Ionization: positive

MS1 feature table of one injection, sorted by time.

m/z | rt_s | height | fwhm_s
662.637 | 938 | 5.4e1 | 9
652.645 | 938 | 4.7e1 | 4
595.595 | 938 | 4.1e1 | 4
466.423 | 938 | 2.1e1 | 5
537.513 | 938 | 4.0e1 | 8
514.520 | 938 | 2.9e1 | 3
573.505 | 938 | 2.8e1 | 4
141.953 | 938 | 2.3e1 | 5
553.544 | 939 | 6.1e1 | 5
551.529 | 939 | 5.4e1 | 8
563.517 | 939 | 4.9e1 | 14
494.459 | 939 | 4.6e1 | 3
678.669 | 939 | 4.1e1 | 6
625.620 | 939 | 3.4e1 | 9
670.617 | 939 | 4.3e1 | 9
535.484 | 939 | 3.4e1 | 3
698.635 | 939 | 2.5e1 | 3
694.631 | 939 | 1.8e1 | 3
129.986 | 939 | 1.0e1 | 4
664.655 | 940 | 5.5e1 | 12
660.625 | 940 | 5.5e1 | 23
575.525 | 940 | 4.1e1 | 7
143.062 | 940 | 2.8e1 | 3
659.608 | 940 | 2.8e1 | 9
413.256 | 940 | 2.4e1 | 5
680.653 | 940 | 3.7e1 | 3
561.501 | 940 | 3.1e1 | 5
685.635 | 940 | 1.8e1 | 3
701.656 | 940 | 1.6e1 | 8
771.721 | 940 | 1.0e1 | 5
591.562 | 941 | 4.7e1 | 3
706.710 | 941 | 3.0e1 | 8
720.723 | 941 | 2.4e1 | 5
760.740 | 941 | 1.5e1 | 4
765.457 | 941 | 9.1e0 | 5
512.502 | 941 | 5.6e1 | 10
630.591 | 941 | 5.5e1 | 3
589.541 | 941 | 4.6e1 | 19
587.524 | 941 | 3.1e1 | 3
696.636 | 941 | 2.6e1 | 6
653.655 | 941 | 2.4e1 | 4
607.587 | 942 | 5.3e1 | 17
614.545 | 942 | 5.1e1 | 9
103.952 | 942 | 2.0e1 | 4
605.572 | 942 | 5.6e1 | 4
509.465 | 942 | 2.8e1 | 3
726.668 | 942 | 2.0e1 | 5
595.583 | 943 | 5.4e1 | 12
657.591 | 943 | 3.5e1 | 5
597.583 | 943 | 2.9e1 | 4
742.689 | 943 | 1.7e1 | 4
421.325 | 943 | 1.1e1 | 7
570.560 | 943 | 5.9e1 | 4
600.531 | 943 | 5.4e1 | 5
535.489 | 943 | 4.0e1 | 11
186.977 | 943 | 3.9e1 | 6
480.440 | 943 | 2.9e1 | 5
560.506 | 944 | 6.8e1 | 21
662.648 | 944 | 6.6e1 | 8
539.520 | 944 | 5.0e1 | 18
637.628 | 944 | 4.8e1 | 7
567.550 | 944 | 4.5e1 | 6
226.945 | 944 | 4.3e1 | 9
492.437 | 944 | 3.5e1 | 10
665.648 | 944 | 3.1e1 | 9
223.985 | 944 | 2.9e1 | 4
486.496 | 944 | 2.5e1 | 5
529.368 | 944 | 2.4e1 | 4
745.702 | 944 | 1.0e1 | 4
616.571 | 944 | 6.8e1 | 4
508.474 | 944 | 6.1e1 | 37
579.558 | 944 | 5.6e1 | 17
702.678 | 944 | 4.6e1 | 6
686.633 | 944 | 4.2e1 | 5
631.588 | 944 | 3.3e1 | 6
533.476 | 944 | 2.3e1 | 7
442.430 | 944 | 1.6e1 | 6
481.437 | 944 | 1.6e1 | 5
690.666 | 945 | 4.9e1 | 13
587.521 | 945 | 3.8e1 | 5
677.665 | 945 | 3.7e1 | 8
146.979 | 945 | 3.4e1 | 10
243.884 | 945 | 3.0e1 | 5
613.516 | 945 | 2.5e1 | 4
683.622 | 945 | 1.9e1 | 5
652.649 | 945 | 5.9e1 | 6
603.560 | 945 | 4.9e1 | 5
591.553 | 945 | 4.9e1 | 3
498.489 | 945 | 4.8e1 | 7
140.994 | 945 | 4.4e1 | 6
672.634 | 945 | 4.3e1 | 4
661.632 | 945 | 3.9e1 | 5
700.658 | 945 | 3.5e1 | 14
704.686 | 945 | 3.2e1 | 7
659.615 | 945 | 3.0e1 | 6
717.691 | 945 | 3.0e1 | 4
765.437 | 945 | 1.5e1 | 7
555.556 | 946 | 4.8e1 | 12
484.472 | 946 | 4.3e1 | 3
427.315 | 946 | 2.5e1 | 5
